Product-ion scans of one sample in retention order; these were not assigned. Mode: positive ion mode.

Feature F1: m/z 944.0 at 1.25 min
m/z (Th)	150.2	233.9	339.5	367.4	396.0	396.5	435.4	470.5	480.5	527.8	545.5	565.9	678.5	791.0	902.0	923.0	944.0	944.1
height	0.31	0.33	0.34	0.30	0.05	0.29	0.10	0.29	0.24	0.18	0.06	0.21	0.17	0.17	0.21	0.11	1.00	0.30

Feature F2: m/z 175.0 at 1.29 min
m/z (Th)	51.8	60.1	60.3	61.2	104.1	116.0	116.9	120.8	125.0	134.0	139.0	139.0	143.0	145.0	145.5	147.0	155.0	157.0	158.0	159.0	164.0	175.0
height	0.17	0.18	0.20	0.17	0.19	0.20	0.33	0.20	0.19	0.36	0.20	0.80	0.19	0.19	0.20	0.20	0.22	0.67	0.30	0.27	0.20	1.00

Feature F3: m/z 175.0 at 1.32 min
m/z (Th)	66.5	97.3	98.5	106.3	107.6	108.8	114.5	116.5	117.0	119.1	128.0	134.0	136.0	139.0	139.9	140.9	143.0	155.0	157.0	159.0	160.9	175.0
height	0.21	0.20	0.20	0.19	0.21	0.19	0.17	0.20	0.23	0.18	0.22	0.42	0.20	0.64	0.23	0.18	0.23	0.21	0.51	0.30	0.19	1.00

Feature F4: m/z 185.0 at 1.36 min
m/z (Th)	67.8	87.2	89.0	98.0	107.0	107.5	116.0	116.5	116.9	117.0	125.0	134.0	134.5	137.0	143.0	144.0	149.0	157.0	165.0	173.0	177.0	179.0
height	0.26	0.21	0.52	0.29	0.21	0.25	0.50	0.55	0.25	0.23	0.46	0.51	0.26	0.26	1.00	0.25	0.22	0.28	0.25	0.25	0.23	0.21

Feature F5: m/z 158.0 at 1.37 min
m/z (Th)	50.9	72.7	89.0	90.9	98.0	98.0	107.1	116.0	116.9	117.0	118.9	125.0	126.0	127.0	134.0	134.5	138.9	140.0	143.0	144.0	152.0	153.0
height	0.22	0.20	0.23	0.26	0.39	0.22	0.22	0.20	0.36	0.21	0.20	0.46	0.23	0.21	1.00	0.21	0.36	0.19	0.60	0.21	0.21	0.20

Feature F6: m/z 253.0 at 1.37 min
m/z (Th)	88.5	110.9	133.9	141.8	156.0	169.8	180.9	183.9	198.9	199.9	200.9	201.9	215.9	216.9	216.9	218.9	234.9	235.9	236.9	238.9	241.9	253.0
height	0.12	0.14	0.11	0.12	0.13	0.11	0.16	0.15	0.19	0.15	0.12	0.11	0.12	0.33	0.18	0.14	1.00	0.20	0.47	0.11	0.14	0.23

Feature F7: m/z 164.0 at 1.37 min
m/z (Th)	89.0	98.0	107.0	109.0	116.9	117.0	125.0	125.0	125.1	130.1	133.8	134.0	137.0	138.2	139.0	143.0	146.0	150.9	152.8	155.0	156.5	157.0
height	0.29	0.36	0.38	0.38	0.27	0.35	0.33	0.45	0.44	0.28	0.31	0.43	0.43	0.33	0.27	1.00	0.46	0.40	0.33	0.44	0.34	0.26

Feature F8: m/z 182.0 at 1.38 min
m/z (Th)	63.0	86.2	89.0	98.0	99.1	107.0	116.0	116.9	118.9	118.9	125.0	134.0	134.9	135.0	143.0	143.5	146.0	147.0	153.0	154.9	164.0	175.0
height	0.20	0.21	0.17	0.24	0.17	0.64	0.30	0.32	0.14	0.16	0.17	1.00	0.34	0.19	0.28	0.20	0.22	0.15	0.34	0.16	0.17	0.18

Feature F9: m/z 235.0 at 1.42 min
m/z (Th)	101.0	116.9	119.4	130.9	132.9	150.9	156.5	178.9	180.9	181.9	183.9	183.9	185.9	190.9	195.0	198.9	198.9	201.0	203.0	216.9	218.9	235.0
height	0.29	0.32	0.37	0.38	0.32	0.30	0.37	0.29	0.37	0.32	0.29	0.33	0.43	0.37	0.33	0.55	0.35	0.32	0.30	0.92	0.32	1.00

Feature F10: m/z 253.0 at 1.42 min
m/z (Th)	46.2	60.0	91.1	146.4	167.0	167.9	176.9	178.9	180.9	183.9	186.9	194.9	198.2	198.9	203.9	204.4	216.9	217.9	235.0	235.0	236.9	253.0
height	0.13	0.18	0.16	0.21	0.13	0.22	0.17	0.15	0.15	0.15	0.16	0.15	0.14	0.59	0.14	0.17	0.73	0.20	1.00	0.29	0.53	0.30

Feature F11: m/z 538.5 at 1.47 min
m/z (Th)	95.0	169.0	176.8	189.5	311.5	330.5	330.5	339.5	362.9	372.4	376.5	386.7	406.4	413.9	423.8	428.9	442.5	443.8	452.0	478.3	484.3	507.5
height	0.48	0.46	0.48	0.44	0.56	1.00	0.75	0.62	0.53	0.65	0.57	0.75	0.69	0.42	0.63	0.57	0.47	0.53	0.56	0.54	0.53	0.42

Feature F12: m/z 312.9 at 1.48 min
m/z (Th)	102.1	160.1	182.7	208.9	221.4	223.9	225.9	230.9	232.1	236.9	239.9	247.8	256.9	257.0	258.9	258.9	263.9	276.9	285.1	294.9	295.9	312.9
height	0.22	0.20	0.28	0.24	0.24	0.21	0.22	0.28	0.21	0.23	0.22	0.22	0.32	0.23	0.58	0.21	0.39	0.58	0.21	1.00	0.21	0.26

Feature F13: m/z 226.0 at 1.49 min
m/z (Th)	66.6	73.2	97.2	105.0	121.0	134.9	139.0	142.0	142.9	157.0	167.0	169.3	169.9	171.0	171.9	175.0	177.0	178.0	178.9	179.1	203.0	205.0
height	0.46	0.41	0.52	0.49	0.73	0.43	0.42	0.16	0.62	0.52	0.94	0.15	0.35	0.38	0.13	1.00	0.34	0.14	0.39	0.29	0.43	0.43

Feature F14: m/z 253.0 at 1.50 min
m/z (Th)	59.1	88.5	114.6	116.9	178.9	185.9	198.9	199.9	200.9	201.0	203.9	208.9	215.1	216.9	217.9	230.4	231.9	235.0	236.0	236.9	237.0	253.0
height	0.19	0.16	0.14	0.16	0.14	0.17	0.89	0.14	0.19	0.16	0.30	0.15	0.16	0.53	0.18	0.16	0.17	1.00	0.25	0.26	0.16	0.16

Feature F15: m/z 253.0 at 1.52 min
m/z (Th)	56.7	103.3	109.5	134.9	155.5	176.9	180.9	181.4	183.9	198.9	199.9	199.9	208.0	216.9	217.0	218.9	230.5	230.9	234.9	236.0	236.9	253.0
height	0.19	0.21	0.22	0.23	0.19	0.30	0.19	0.19	0.33	0.79	0.19	0.18	0.19	0.82	0.21	0.30	0.21	0.20	1.00	0.76	0.21	0.21

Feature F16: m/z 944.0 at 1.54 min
m/z (Th)	300.5	312.5	508.0	567.0	660.9	726.4	736.7	790.0	810.9	923.8	941.9	944.0	944.1	944.1
height	0.15	0.15	0.17	0.10	0.05	0.05	0.09	0.12	0.08	0.05	0.17	1.00	0.09	0.11

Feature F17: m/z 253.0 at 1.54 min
m/z (Th)	61.3	74.0	95.0	105.9	120.6	127.9	147.1	149.9	158.9	163.0	169.3	175.0	180.9	198.9	199.4	199.9	200.9	211.4	216.9	235.0	238.9	252.9
height	0.15	0.16	0.14	0.20	0.19	0.19	0.17	0.24	0.16	0.16	0.15	0.18	0.16	0.66	0.21	0.15	0.45	0.20	0.93	1.00	0.20	0.34

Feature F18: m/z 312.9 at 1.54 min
m/z (Th)	104.9	111.0	112.9	116.9	182.9	196.9	201.0	214.9	227.9	243.9	244.9	251.1	259.9	259.9	263.0	269.9	276.9	287.1	291.9	294.9	295.9	299.9
height	0.28	0.22	0.26	0.24	0.27	0.25	0.28	0.23	0.24	0.23	0.24	0.35	0.32	0.27	0.27	0.27	1.00	0.24	0.24	0.54	0.28	0.30

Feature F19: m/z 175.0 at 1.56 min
m/z (Th)	93.2	97.7	98.0	116.9	120.9	121.0	126.0	127.9	134.5	134.5	134.9	136.8	139.0	141.0	155.0	156.0	157.0	158.0	159.0	160.0	165.0	175.0
height	0.23	0.27	0.32	0.23	0.30	0.25	0.32	0.39	0.28	0.36	0.25	0.29	1.00	0.32	0.24	0.27	0.45	0.25	0.33	0.32	0.34	0.72

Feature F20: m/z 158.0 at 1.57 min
m/z (Th)	71.0	89.0	89.4	95.5	98.0	98.5	107.0	109.7	112.5	116.0	116.9	122.9	124.8	125.0	126.0	134.0	134.9	136.0	143.0	143.2	145.0	153.9
height	0.28	0.38	0.29	0.24	0.63	0.31	0.41	0.09	0.32	1.00	0.22	0.20	0.35	0.60	0.30	0.66	0.31	0.34	0.70	0.13	0.21	0.23

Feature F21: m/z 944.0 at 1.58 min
m/z (Th)	330.5	330.6	387.0	454.9	481.0	566.0	585.3	658.0	679.0	720.8	732.7	735.7	737.2	769.8	771.6	798.1	808.1	882.0	903.0	929.6	943.9	944.0
height	0.20	0.07	0.11	0.08	0.14	0.15	0.22	0.09	0.14	0.07	0.17	0.15	0.08	0.12	0.11	0.15	0.03	0.10	0.11	0.08	0.15	1.00

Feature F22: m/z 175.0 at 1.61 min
m/z (Th)	89.0	95.2	98.5	104.0	107.0	116.0	121.0	125.0	133.0	134.8	139.0	140.0	151.0	152.9	153.6	155.0	157.0	157.0	159.0	164.0	171.0	175.0
height	0.25	0.26	0.23	0.23	0.29	0.24	0.19	0.27	0.19	0.21	0.59	0.41	0.21	0.19	0.26	0.21	0.73	0.19	0.35	0.29	0.26	1.00

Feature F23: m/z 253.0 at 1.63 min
m/z (Th)	98.0	107.7	107.7	134.2	181.9	183.9	185.9	194.3	194.9	198.9	199.9	199.9	204.9	210.2	216.9	232.7	234.9	236.0	236.9	240.0	248.9	253.0
height	0.20	0.18	0.22	0.22	0.22	0.19	0.21	0.20	0.18	0.71	0.20	0.19	0.20	0.21	0.48	0.18	1.00	0.33	0.24	0.19	0.22	0.38

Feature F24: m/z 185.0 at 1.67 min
m/z (Th)	54.6	81.0	89.0	94.7	96.3	105.0	125.0	127.9	132.9	134.0	134.9	134.9	135.7	136.9	143.0	146.4	155.0	160.9	171.0	173.0	175.0	179.4
height	0.30	0.32	0.64	0.37	0.34	0.31	0.54	0.36	0.27	0.57	0.36	0.31	0.27	0.29	1.00	0.27	0.33	0.33	0.32	0.32	0.36	0.29

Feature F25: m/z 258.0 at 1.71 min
m/z (Th)	102.0	125.0	134.0	134.9	142.9	158.9	159.5	169.4	170.9	178.9	179.9	192.9	200.9	204.9	211.4	216.9	232.9	233.9	236.9	237.9	248.9	253.0
height	0.49	0.44	0.40	0.44	0.44	0.38	0.52	0.60	0.38	0.41	0.41	0.47	0.47	0.39	0.42	1.00	0.43	0.50	0.63	0.47	0.50	0.41

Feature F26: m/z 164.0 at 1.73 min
m/z (Th)	83.3	85.4	98.0	98.5	105.9	107.0	107.2	112.0	120.9	125.0	125.2	134.0	135.0	135.0	143.0	144.0	145.9	148.9	155.0
height	0.23	0.29	0.33	0.06	0.27	0.30	0.21	0.31	0.31	0.26	0.10	1.00	0.19	0.29	0.26	0.07	0.30	0.29	0.18

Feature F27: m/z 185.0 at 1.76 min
m/z (Th)	50.7	70.9	88.9	98.0	98.9	107.0	108.0	116.0	122.0	125.0	129.0	133.8	134.0	135.0	135.0	139.0	141.1	143.0	144.0	163.9	164.5	173.0
height	0.22	0.24	0.22	0.24	0.27	0.65	0.24	0.26	0.29	0.54	0.24	0.23	1.00	0.23	0.24	0.22	0.24	0.22	0.29	0.23	0.28	0.26

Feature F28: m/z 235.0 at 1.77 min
m/z (Th)	104.5	115.3	126.5	132.9	135.0	139.0	140.0	144.0	149.0	165.0	168.9	169.0	175.0	186.9	194.9	198.9	200.9	208.9	216.9	217.9	234.8	234.9
height	0.48	0.39	0.38	0.45	0.37	0.41	0.48	0.56	0.40	0.50	0.45	0.48	0.42	0.38	0.42	1.00	0.70	0.40	0.77	0.42	0.40	0.98

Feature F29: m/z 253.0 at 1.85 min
m/z (Th)	78.7	98.1	125.1	147.7	155.9	165.5	183.9	195.1	196.1	198.9	199.9	200.9	213.9	215.0	216.9	217.9	230.9	231.4	234.9	236.0	239.9	253.0
height	0.17	0.16	0.16	0.16	0.17	0.18	0.25	0.24	0.17	0.61	0.17	0.17	0.16	0.18	0.64	0.17	0.19	0.20	1.00	0.39	0.22	0.40

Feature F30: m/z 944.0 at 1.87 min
m/z (Th)	163.8	312.5	386.5	395.5	414.0	480.5	510.0	733.1	733.1	788.6	793.4	823.1	850.7	922.0	925.0	927.6	932.2	944.0
height	0.14	0.32	0.30	0.22	0.17	0.26	0.24	0.21	0.10	0.16	0.14	0.13	0.22	0.17	0.11	0.09	0.20	1.00

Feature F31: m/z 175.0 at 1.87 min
m/z (Th)	77.5	83.4	101.0	116.0	116.9	120.9	121.0	123.0	125.0	134.0	134.9	138.0	139.0	141.0	141.5	143.5	147.5	148.9	157.0	159.0	164.0	175.0
height	0.23	0.25	0.26	0.26	0.31	0.42	0.21	0.40	0.69	0.23	0.20	0.21	0.91	0.41	0.22	0.22	0.27	0.25	0.80	0.38	0.28	1.00

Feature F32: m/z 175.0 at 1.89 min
m/z (Th)	67.3	71.4	87.4	89.0	93.2	101.0	108.5	116.9	120.9	125.0	125.5	134.9	135.0	136.9	137.0	139.0	140.9	155.0	157.0	166.0	173.0	175.0
height	0.17	0.18	0.23	0.22	0.20	0.18	0.25	0.29	0.36	0.37	0.19	0.57	0.19	0.21	0.26	1.00	0.22	0.18	0.78	0.20	0.19	0.74

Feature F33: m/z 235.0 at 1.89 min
m/z (Th)	91.6	121.0	125.0	132.9	143.5	154.7	157.0	159.4	160.9	161.0	168.9	178.9	180.9	193.9	194.9	198.9	199.0	216.9	217.9	217.9	218.9	235.0
height	0.30	0.28	0.34	0.32	0.33	0.32	0.25	0.33	0.25	0.34	0.51	0.25	0.34	0.25	0.34	0.44	0.34	0.28	0.26	0.29	0.25	1.00

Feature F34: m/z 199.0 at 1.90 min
m/z (Th)	71.6	88.2	91.8	106.0	120.9	133.3	139.0	140.0	141.0	146.5	151.0	155.8	156.1	157.0	157.9	158.0	159.0	171.0	175.0	176.0	177.0	193.0
height	0.29	0.22	0.31	0.21	0.32	0.26	0.26	0.24	1.00	0.21	0.28	0.23	0.21	0.62	0.25	0.31	0.27	0.25	0.40	0.27	0.40	0.27

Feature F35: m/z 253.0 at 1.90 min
m/z (Th)	49.7	64.4	69.4	93.6	134.9	141.5	167.1	181.9	182.9	183.0	194.4	198.9	199.9	200.9	208.9	212.9	216.9	218.9	231.9	234.9	235.9	253.0
height	0.15	0.12	0.12	0.13	0.15	0.12	0.15	0.13	0.11	0.12	0.14	0.51	0.16	0.13	0.16	0.17	0.38	0.13	0.13	1.00	0.18	0.18

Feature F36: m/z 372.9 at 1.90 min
m/z (Th)	115.1	158.9	171.0	201.1	234.9	236.9	256.9	260.9	269.9	300.7	314.9	318.9	319.9	336.9	336.9	337.9	340.9	354.9	354.9	356.9	371.1	372.9
height	0.26	0.35	0.26	0.27	0.27	0.25	0.21	0.22	0.30	0.35	0.23	0.30	0.22	0.25	0.27	0.21	0.24	1.00	0.25	0.30	0.31	0.20

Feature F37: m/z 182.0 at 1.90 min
m/z (Th)	49.0	57.9	93.1	98.0	98.0	100.9	107.0	110.2	124.9	125.0	125.0	125.5	125.7	127.0	129.0	134.0	134.9	139.0	143.0	143.5	152.9	175.0
height	0.09	0.10	0.19	0.16	0.12	0.11	0.16	0.14	0.11	0.14	0.17	0.18	0.07	0.13	0.21	1.00	0.16	0.18	0.34	0.19	0.14	0.20

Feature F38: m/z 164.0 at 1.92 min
m/z (Th)	53.1	89.0	98.0	100.8	107.0	116.0	117.0	118.9	125.0	125.5	134.0	134.9	136.5	137.4	143.0	143.0	143.5	145.9	153.0	155.0	157.0	164.0
height	0.65	0.54	0.62	0.48	0.70	0.56	0.51	0.51	0.56	0.55	0.64	0.53	0.48	0.48	1.00	0.35	0.47	0.60	0.31	0.43	0.47	0.51

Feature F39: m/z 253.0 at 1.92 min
m/z (Th)	78.1	96.8	97.1	105.0	117.6	121.0	132.6	136.9	168.9	180.9	198.9	199.3	212.0	216.9	217.0	218.0	229.9	230.9	235.0	236.0	236.9	252.9
height	0.21	0.19	0.19	0.18	0.20	0.20	0.18	0.20	0.19	0.30	0.85	0.18	0.22	0.58	0.24	0.21	0.21	0.22	1.00	0.21	0.44	0.42

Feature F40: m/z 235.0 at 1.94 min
m/z (Th)	97.1	132.9	135.0	135.9	139.0	139.0	143.0	157.0	167.9	168.9	171.0	175.0	181.9	186.9	192.9	196.9	198.9	208.9	209.9	216.9	217.9	235.0
height	0.28	0.41	0.24	0.25	0.22	0.26	0.24	0.38	0.25	0.24	0.46	0.24	0.25	0.24	0.27	0.37	1.00	0.40	0.25	0.54	0.30	0.69

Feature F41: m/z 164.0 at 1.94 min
m/z (Th)	67.1	89.0	98.0	100.0	107.0	107.5	116.0	120.9	127.9	129.4	134.0	134.1	134.5	134.9	135.0	135.0	143.0	146.0	151.0	153.0	155.0	157.0
height	0.44	0.41	0.70	0.26	0.33	0.34	1.00	0.27	0.25	0.39	0.47	0.27	0.29	0.26	0.37	0.40	0.33	0.29	0.32	0.40	0.35	0.27

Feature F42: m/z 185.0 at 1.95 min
m/z (Th)	72.1	87.6	89.0	94.5	98.0	98.0	99.0	107.0	116.0	125.0	127.0	134.0	134.5	134.9	135.0	143.0	157.0	159.0	164.0	164.0	175.0	176.0
height	0.23	0.22	0.27	0.21	0.46	0.34	0.27	0.41	0.27	0.52	0.24	1.00	0.23	0.23	0.24	0.25	0.22	0.24	0.22	0.26	0.25	0.22

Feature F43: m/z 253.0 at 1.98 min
m/z (Th)	54.7	86.6	87.0	90.0	121.0	123.0	136.9	139.0	142.0	149.1	163.9	168.9	180.9	198.9	203.0	208.9	216.9	218.9	234.9	236.0	236.9	253.0
height	0.20	0.18	0.23	0.27	0.21	0.22	0.20	0.26	0.23	0.21	0.21	0.30	0.36	1.00	0.20	0.30	0.77	0.18	0.74	0.51	0.21	0.53

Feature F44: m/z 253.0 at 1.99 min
m/z (Th)	116.9	117.4	155.5	157.0	170.9	171.0	175.0	180.9	184.0	186.4	186.9	198.9	200.9	203.9	207.8	213.9	216.9	218.0	231.9	234.9	236.9	253.0
height	0.17	0.19	0.15	0.16	0.17	0.17	0.16	0.16	0.16	0.18	0.20	0.78	0.25	0.16	0.19	0.17	0.80	0.17	0.22	1.00	0.21	0.63

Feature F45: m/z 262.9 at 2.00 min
m/z (Th)	48.5	65.5	98.0	107.5	146.5	164.9	168.0	182.9	183.0	194.0	207.9	208.9	212.9	217.9	218.9	226.9	230.9	235.0	239.9	240.4	244.7	260.9
height	0.28	0.24	0.22	0.24	0.22	0.28	0.28	0.23	0.34	0.24	0.23	0.27	0.29	0.23	0.26	0.22	0.24	1.00	0.27	0.30	0.36	0.26

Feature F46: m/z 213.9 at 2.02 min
m/z (Th)	98.0	103.5	107.0	116.4	116.5	123.0	125.0	127.0	129.8	134.0	134.5	136.0	143.0	143.5	145.0	146.9	164.0	171.0	180.0	184.9	189.0	194.9
height	0.34	0.31	0.32	0.36	0.32	0.53	1.00	0.42	0.34	0.89	0.40	0.40	0.31	0.60	0.31	0.32	0.32	0.31	0.36	0.34	0.32	0.34

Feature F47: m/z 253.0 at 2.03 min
m/z (Th)	60.0	64.6	134.9	157.9	164.9	166.0	173.1	183.1	183.9	185.9	197.9	198.9	200.9	201.0	208.9	216.4	216.9	218.9	221.9	223.9	234.9	236.9
height	0.12	0.12	0.11	0.12	0.21	0.12	0.11	0.12	0.10	0.11	0.11	0.42	0.11	0.10	0.11	0.12	0.49	0.17	0.10	0.12	1.00	0.19

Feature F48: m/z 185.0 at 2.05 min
m/z (Th)	64.8	89.0	90.0	95.9	98.0	98.5	105.0	106.9	116.0	116.5	125.0	126.0	134.0	134.1	134.9	135.0	139.0	143.0	146.0	153.0	171.0	173.0
height	0.24	0.46	0.19	0.27	0.23	0.20	0.19	0.23	0.41	0.34	0.39	0.22	1.00	0.22	0.34	0.23	0.23	0.56	0.20	0.31	0.24	0.24

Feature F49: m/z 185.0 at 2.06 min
m/z (Th)	63.6	89.0	98.0	107.0	108.5	110.0	116.0	122.0	125.0	134.0	134.1	134.5	134.9	135.0	138.2	143.0	153.0	157.0	171.0	173.0	174.0	175.0
height	0.19	0.18	0.38	0.32	0.27	0.19	0.39	0.22	0.66	0.55	0.20	0.19	0.22	0.23	0.18	1.00	0.19	0.18	0.22	0.26	0.23	0.19

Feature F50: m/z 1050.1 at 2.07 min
m/z (Th)	62.0	72.1	129.1	159.0	417.4	418.3	500.3	535.9	673.9	720.6	798.0	902.0	943.9	1006.0	1025.0
height	0.04	0.29	1.00	0.42	0.27	0.11	0.12	0.26	0.35	0.27	0.21	0.16	0.12	0.60	0.20

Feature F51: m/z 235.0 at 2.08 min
m/z (Th)	71.8	85.0	98.0	120.9	122.9	125.0	133.6	135.9	139.0	150.9	163.6	168.4	175.0	180.9	182.0	198.0	198.9	199.9	200.9	216.9	221.9	234.9
height	0.19	0.21	0.20	0.22	0.20	0.23	0.22	0.22	0.24	0.22	0.23	0.22	0.42	0.37	0.19	0.20	1.00	0.20	0.30	0.29	0.22	0.67

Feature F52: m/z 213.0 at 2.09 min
m/z (Th)	73.3	98.0	107.0	116.0	116.5	121.0	125.0	126.0	131.9	134.0	136.9	143.0	146.0	153.0	157.0	164.0	167.0	169.0	173.0	178.9	184.9	212.9
height	0.37	0.35	0.76	0.33	0.29	0.31	0.36	0.49	0.27	1.00	0.28	0.42	0.32	0.30	0.31	0.30	0.29	0.28	0.32	0.29	0.26	0.33

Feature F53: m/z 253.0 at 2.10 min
m/z (Th)	49.9	56.4	121.1	132.0	156.0	158.9	163.1	180.9	190.9	191.9	198.9	200.9	208.9	212.9	214.9	216.9	218.9	232.9	235.0	237.0	240.4	253.0
height	0.24	0.24	0.29	0.30	0.28	0.26	0.24	0.56	0.24	0.27	1.00	0.24	0.34	0.26	0.25	0.45	0.32	0.25	0.88	0.23	0.25	0.62

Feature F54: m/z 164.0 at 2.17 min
m/z (Th)	82.8	88.9	98.0	107.0	116.0	116.9	121.0	125.0	134.0	134.9	135.5	136.5	136.9	140.5	141.0	143.0	143.5	145.0	153.0	157.0
height	0.32	0.67	0.51	0.61	0.66	0.32	0.37	0.89	1.00	0.33	0.63	0.46	0.66	0.62	0.28	0.36	0.51	0.48	0.61	0.57

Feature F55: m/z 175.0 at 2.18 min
m/z (Th)	45.1	87.5	89.0	101.0	107.0	116.0	117.9	119.4	120.0	122.9	123.5	134.9	139.0	141.0	143.0	155.0	157.0	158.0	159.0	160.0	173.5	175.0
height	0.23	0.26	0.25	0.23	0.22	0.50	0.27	0.30	0.23	0.44	0.29	0.28	0.43	0.24	0.23	0.27	1.00	0.25	0.69	0.23	0.27	0.75

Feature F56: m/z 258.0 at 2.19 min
m/z (Th)	70.9	123.4	128.0	165.0	166.9	177.0	180.9	184.9	198.9	199.1	199.9	200.9	206.9	207.4	210.9	216.9	217.9	217.9	234.9	235.0	237.9	253.0
height	0.30	0.38	0.28	0.29	0.38	0.30	0.35	0.38	0.32	0.29	0.30	0.47	0.30	0.33	0.46	0.43	0.32	0.43	1.00	0.31	0.35	0.31

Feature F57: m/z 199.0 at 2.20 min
m/z (Th)	67.9	86.1	94.5	102.0	121.0	122.9	139.0	140.0	141.0	149.0	149.0	151.0	152.9	157.0	157.0	159.0	161.1	163.0	175.0	176.0	177.0	193.0
height	0.21	0.18	0.23	0.18	0.46	0.32	0.66	0.33	0.42	0.18	0.22	0.22	0.19	1.00	0.22	0.54	0.20	0.21	0.83	0.29	0.51	0.20

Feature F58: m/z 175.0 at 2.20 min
m/z (Th)	45.7	67.8	87.9	88.1	98.0	98.0	120.9	120.9	122.9	134.0	138.0	138.3	139.0	140.9	143.0	149.9	157.0	157.4	159.0	160.1	173.0	175.0
height	0.22	0.23	0.22	0.25	0.20	0.28	0.20	0.21	0.25	0.22	0.26	0.25	0.71	0.24	0.34	0.22	1.00	0.26	0.20	0.23	0.26	0.40

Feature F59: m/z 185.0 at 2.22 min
m/z (Th)	55.0	89.0	98.0	107.0	112.0	116.0	120.9	125.0	125.5	126.0	127.9	132.9	133.3	134.0	134.5	134.9	139.0	143.0	144.0	152.0	157.0	176.0
height	0.26	0.23	0.46	0.26	0.20	0.33	0.21	0.36	0.24	0.23	0.20	0.20	0.25	1.00	0.25	0.25	0.23	0.73	0.22	0.21	0.23	0.21

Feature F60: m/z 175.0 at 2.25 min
m/z (Th)	53.7	99.8	108.0	116.0	118.9	122.9	125.0	130.0	134.0	134.9	136.0	139.0	140.0	141.0	143.0	153.0	154.9	155.5	157.0	158.0	172.0	175.0
height	0.15	0.15	0.14	0.33	0.15	0.26	0.16	0.15	0.14	0.14	0.19	0.58	0.14	0.23	0.19	0.14	0.21	0.15	0.35	0.15	0.17	1.00

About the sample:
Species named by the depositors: Actinomyces
Instrument: maXis
Study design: Fractions of extracts from 39 marine-derived actinomycete bacterial strains were analysed by LC-MS for natural product discovery. Solvent blanks are interspersed between samples. No experimental comparison is designed.
Project: ICBG Stuffs Upload
Keywords: proteomics
